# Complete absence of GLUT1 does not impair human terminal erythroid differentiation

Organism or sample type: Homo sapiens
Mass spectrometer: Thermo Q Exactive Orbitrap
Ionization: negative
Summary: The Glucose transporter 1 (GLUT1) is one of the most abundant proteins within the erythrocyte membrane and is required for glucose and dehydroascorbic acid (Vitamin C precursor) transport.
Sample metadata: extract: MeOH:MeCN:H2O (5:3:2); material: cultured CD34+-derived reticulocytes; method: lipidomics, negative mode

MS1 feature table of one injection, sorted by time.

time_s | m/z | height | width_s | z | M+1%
2 | 141.0544 | 1.1e4 | 7 | - | -
3 | 255.1244 | 9.3e3 | 3 | - | -
3 | 128.0897 | 8.3e3 | 3 | - | -
4 | 190.8585 | 1.0e4 | 3 | - | -
4 | 244.8229 | 8.6e3 | 2 | - | -
5 | 241.1443 | 1.0e4 | 9 | - | -
5 | 218.9579 | 1.1e4 | 7 | - | -
5 | 233.8680 | 8.0e3 | 3 | - | -
6 | 327.1926 | 7.8e3 | 4 | - | -
6 | 182.1177 | 9.5e3 | 9 | - | -
7 | 146.0348 | 1.0e4 | 5 | - | -
7 | 221.0815 | 8.5e3 | 3 | - | -
7 | 310.1771 | 9.9e3 | 7 | - | -
7 | 151.0390 | 8.6e3 | 3 | - | -
7 | 163.0503 | 8.5e3 | 8 | - | -
7 | 196.8942 | 8.3e3 | 3 | - | -
7 | 159.0139 | 1.0e4 | 9 | - | -
7 | 265.1668 | 9.1e3 | 3 | - | -
8 | 149.0457 | 1.0e4 | 3 | - | -
8 | 204.0773 | 1.0e4 | 6 | - | -
8 | 203.9404 | 9.8e3 | 4 | - | -
8 | 294.1810 | 8.6e3 | 8 | - | -
8 | 209.1039 | 9.6e3 | 5 | - | -
8 | 191.1281 | 9.2e3 | 6 | - | -
8 | 203.9994 | 7.8e3 | 4 | - | -
9 | 200.0823 | 1.1e4 | 9 | - | -
9 | 243.9529 | 1.2e4 | 8 | - | -
9 | 1178.1774 | 9.6e3 | 6 | - | -
9 | 211.0973 | 7.6e3 | 3 | - | -
10 | 288.1818 | 1.0e4 | 7 | - | -
10 | 231.9433 | 9.4e3 | 9 | - | -
10 | 177.9076 | 1.0e4 | 9 | - | -
10 | 316.9789 | 1.0e4 | 2 | - | -
11 | 225.1492 | 1.2e4 | 7 | - | -
12 | 178.0866 | 8.9e3 | 3 | - | -
17 | 134.0460 | 1.6e5 | 10 | - | -
18 | 370.8849 | 1.8e5 | 5 | - | -
18 | 454.8856 | 1.7e5 | 6 | - | -
18 | 154.0611 | 1.6e5 | 7 | - | -
19 | 698.8144 | 1.7e5 | 4 | - | -
19 | 544.8754 | 1.5e5 | 4 | - | -
19 | 549.9528 | 1.3e5 | 5 | - | -
20 | 296.9267 | 1.7e5 | 4 | - | -
20 | 181.0085 | 1.5e5 | 7 | - | -
20 | 418.9484 | 1.5e5 | 5 | - | -
20 | 362.8985 | 1.4e5 | 4 | - | -
20 | 336.9453 | 1.4e5 | 4 | - | -
22 | 253.1444 | 1.7e5 | 4 | - | -
22 | 243.1599 | 1.5e5 | 3 | - | -
22 | 313.1194 | 9.7e4 | 5 | - | -
22 | 227.1008 | 7.5e4 | 6 | - | -
23 | 199.1333 | 1.2e5 | 12 | - | -
23 | 209.1541 | 1.2e5 | 2 | - | -
23 | 307.1549 | 7.6e4 | 3 | - | -
23 | 265.1084 | 7.1e4 | 3 | - | -
23 | 131.0814 | 6.4e4 | 10 | - | -
23 | 193.0862 | 4.9e4 | 5 | - | -
23 | 480.9851 | 4.9e4 | 6 | - | -
23 | 317.9765 | 9.4e4 | 38 | - | -
23 | 399.9795 | 6.0e4 | 16 | - | -
23 | 151.0502 | 5.3e4 | 54 | - | -
23 | 197.1540 | 5.3e4 | 14 | - | -
23 | 481.9827 | 4.5e4 | 9 | - | -
23 | 360.9711 | 4.5e4 | 8 | - | -
23 | 135.0439 | 4.4e4 | 39 | - | -
23 | 132.0290 | 4.1e4 | 8 | - | -
23 | 128.0341 | 3.7e4 | 23 | - | -
23 | 187.0968 | 3.3e4 | 16 | - | -
23 | 289.0331 | 3.2e4 | 4 | - | -
24 | 309.1708 | 1.7e5 | 5 | - | -
24 | 211.1334 | 1.2e5 | 6 | - | -
24 | 249.1130 | 9.3e4 | 3 | - | -
24 | 316.9788 | 6.3e4 | 55 | - | -
24 | 365.0316 | 6.3e4 | 13 | - | -
24 | 463.0107 | 3.5e4 | 7 | - | -
24 | 265.1809 | 1.2e5 | 3 | - | -
24 | 333.1741 | 8.9e4 | 2 | - | -
24 | 141.0908 | 7.9e4 | 7 | - | -
24 | 208.1089 | 5.3e4 | 11 | - | -
24 | 159.9746 | 5.1e4 | 9 | - | -
24 | 381.0090 | 4.6e4 | 14 | - | -
24 | 200.1285 | 3.0e4 | 3 | - | -
24 | 227.1285 | 2.7e4 | 12 | - | -
25 | 394.2234 | 1.1e5 | 3 | - | -
26 | 136.0392 | 9.2e4 | 4 | - | -
26 | 152.0343 | 3.4e4 | 3 | - | -
26 | 213.9257 | 3.4e4 | 21 | - | -
26 | 323.1488 | 2.6e4 | 5 | - | -
27 | 195.1383 | 1.7e5 | 3 | 1 | 14
27 | 211.0943 | 1.5e5 | 3 | - | -
27 | 239.1287 | 1.0e5 | 8 | - | -
27 | 213.0947 | 9.0e4 | 3 | - | -
27 | 273.1167 | 7.0e4 | 3 | - | -
27 | 163.0754 | 4.9e4 | 3 | - | -
27 | 398.9818 | 4.7e4 | 15 | - | -
27 | 222.0768 | 3.7e4 | 3 | - | -
27 | 1025.1632 | 3.0e4 | 64 | - | -
27 | 187.8840 | 2.3e4 | 10 | - | -
27 | 325.1657 | 1.2e5 | 9 | 1 | 16
27 | 207.1384 | 5.6e4 | 3 | - | -
